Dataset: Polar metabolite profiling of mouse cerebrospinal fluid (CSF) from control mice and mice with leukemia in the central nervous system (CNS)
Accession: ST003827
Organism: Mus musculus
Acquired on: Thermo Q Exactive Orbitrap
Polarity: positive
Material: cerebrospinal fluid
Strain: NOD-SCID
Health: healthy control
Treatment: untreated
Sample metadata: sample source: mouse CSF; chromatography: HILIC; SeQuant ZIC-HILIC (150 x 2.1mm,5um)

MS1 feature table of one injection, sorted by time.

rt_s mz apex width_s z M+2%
1053 914.761 4.1e5 16 - -
1053 715.797 4.0e5 16 - -
1053 768.777 3.8e5 11 - -
1053 675.779 2.8e5 16 - -
1053 651.823 2.6e5 17 - -
1053 790.761 2.4e5 13 - -
1054 128.992 1.3e6 11 - -
1054 819.789 7.6e5 11 - -
1054 872.770 6.6e5 16 - -
1054 693.814 5.5e5 10 - -
1054 841.769 5.2e5 13 - -
1054 810.769 4.5e5 19 - -
1054 863.752 4.3e5 11 - -
1054 463.823 3.6e5 13 - -
1054 611.866 3.4e5 13 - -
1054 832.753 3.1e5 17 - -
1054 144.932 3.0e5 26 - -
1054 549.806 2.9e5 16 - -
1054 864.692 2.7e5 11 - -
1054 821.760 2.6e5 13 - -
1054 593.329 2.5e5 11 - -
1054 706.777 2.5e5 11 - -
1054 948.674 2.3e5 10 - -
1054 807.766 2.3e5 13 - -
1054 398.871 2.1e5 22 - -
1056 670.802 1.8e6 16 - -
1056 546.802 1.6e6 17 - -
1056 608.775 1.6e6 17 - -
1056 674.746 1.5e6 17 - -
1056 714.766 1.4e6 17 - -
1056 564.838 1.3e6 17 - -
1056 838.765 8.7e5 16 - -
1056 780.711 8.1e5 14 - -
1056 900.765 7.3e5 14 - -
1056 798.747 7.0e5 17 - -
1056 922.748 6.7e5 19 - -
1056 776.765 6.5e5 14 - -
1056 788.788 6.2e5 11 - -
1056 735.805 5.9e5 10 - -
1056 374.865 5.6e5 17 - -
1056 758.728 4.9e5 14 - -
1056 830.779 4.9e5 13 - -
1056 746.797 4.7e5 16 - -
1056 626.837 4.3e5 21 - -
1056 894.751 3.0e5 16 - -
1056 808.797 3.0e5 10 - -
1056 984.746 2.5e5 10 - -
1057 586.820 1.8e6 17 - -
1057 608.802 1.5e6 17 - -
1057 542.856 1.5e6 16 - -
1057 692.783 1.5e6 16 1 -
1057 652.765 1.3e6 16 - -
1057 396.873 1.3e6 19 - -
1057 732.802 1.3e6 14 - -
1057 436.840 1.2e6 17 - -
1057 754.783 8.3e5 19 - -
1057 820.730 7.0e5 16 - -
1057 777.797 5.4e5 16 - -
1057 464.818 4.8e5 13 - -
1057 122.076 4.6e5 22 - -
1057 842.710 4.5e5 14 - -
1057 589.824 3.1e5 11 - -
1057 684.796 3.0e5 14 - -
1057 610.770 2.9e5 41 - -
1057 668.739 2.8e5 16 - -
1057 925.751 2.7e5 16 - -
1057 580.811 2.6e5 26 - -
1057 854.735 2.2e5 14 - -
1057 796.774 2.2e5 14 - -
1059 502.837 2.0e6 19 - -
1059 630.783 1.5e6 19 - -
1059 648.820 1.4e6 19 - -
1059 816.784 8.6e5 17 - -
1059 736.747 7.7e5 16 - -
1059 714.738 5.7e5 17 - -
1059 251.894 5.2e5 25 - -
1059 252.895 3.6e5 16 - -
1059 794.802 3.5e5 11 - -
1059 852.760 3.1e5 10 - -
1059 558.828 2.8e5 26 - -
1059 442.836 2.4e5 19 - -
1061 134.081 2.3e6 69 - -
1061 524.820 2.2e6 16 - -
1061 224.912 2.1e6 24 - -
1061 480.856 1.8e6 19 - -
1061 710.820 5.7e5 22 - -
1061 518.785 5.6e5 19 - -
1061 148.077 5.6e5 48 - -
1061 146.931 4.7e5 19 - -
1061 860.748 4.7e5 19 - -
1061 144.933 4.2e5 19 - -
1061 228.006 3.3e5 27 - -
1061 770.755 2.8e5 14 - -
1061 128.972 2.5e5 19 - -
1062 440.837 2.6e6 19 - -
1062 312.891 1.5e6 24 - -
1062 330.876 1.4e6 19 - -
1062 350.847 7.4e5 19 - -
1062 584.757 7.0e5 14 - -
1062 456.811 5.8e5 18 - -
